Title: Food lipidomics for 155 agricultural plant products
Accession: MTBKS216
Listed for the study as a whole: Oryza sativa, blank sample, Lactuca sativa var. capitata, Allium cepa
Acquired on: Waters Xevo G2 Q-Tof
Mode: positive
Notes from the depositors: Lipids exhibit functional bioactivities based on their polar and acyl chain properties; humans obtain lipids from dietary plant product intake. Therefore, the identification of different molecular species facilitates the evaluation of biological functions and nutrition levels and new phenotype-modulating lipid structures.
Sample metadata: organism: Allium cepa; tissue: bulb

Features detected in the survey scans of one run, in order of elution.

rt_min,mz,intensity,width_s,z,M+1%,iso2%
5.34,118.089,5.1e2,3,-,-,-
5.34,842.667,3.8e2,4,-,-,-
5.35,633.469,9.6e2,6,-,-,-
5.35,171.140,2.9e2,2,-,-,-
5.36,871.557,4.1e2,2,-,-,-
5.37,783.570,6.9e2,13,-,-,-
5.37,668.565,4.5e2,4,-,-,-
5.37,573.487,3.1e2,8,-,-,-
5.38,845.610,7.2e2,7,-,-,-
5.38,640.571,5.4e2,3,-,-,-
5.38,850.643,4.9e2,4,-,-,-
5.38,859.625,3.6e2,4,-,-,-
5.39,1212.024,9.1e2,4,-,-,-
5.39,828.674,7.6e2,6,-,-,-
5.39,682.598,4.4e2,5,-,-,-
5.39,693.447,4.3e2,6,-,-,-
5.40,129.105,5.9e2,2,-,-,-
5.40,831.673,4.7e2,6,-,-,-
5.40,829.706,4.7e2,6,-,-,-
5.40,627.586,4.0e2,4,-,-,-
5.40,713.481,5.1e2,5,-,-,-
5.40,850.660,4.4e2,5,-,-,-
5.40,682.582,4.2e2,6,-,-,-
5.40,619.532,3.9e2,6,-,-,-
5.40,668.603,3.2e2,7,-,-,-
5.41,552.422,7.3e2,3,-,-,-
5.41,190.962,6.3e2,4,-,-,-
5.41,596.512,6.2e2,4,-,-,-
5.41,553.432,4.3e2,3,-,-,-
5.42,552.428,5.2e2,3,-,-,-
5.42,846.697,4.2e2,6,-,-,-
5.42,716.515,3.3e2,10,-,-,-
5.43,848.657,6.0e2,6,-,-,-
5.43,808.663,5.3e2,4,1,44,-
5.43,596.538,3.0e2,3,-,-,-
5.44,167.036,5.8e2,3,-,-,-
5.45,149.024,6.3e2,4,-,-,-
5.45,848.634,4.4e2,3,-,-,-
5.45,772.577,3.0e2,5,-,-,-
5.45,868.599,2.8e2,2,-,-,-
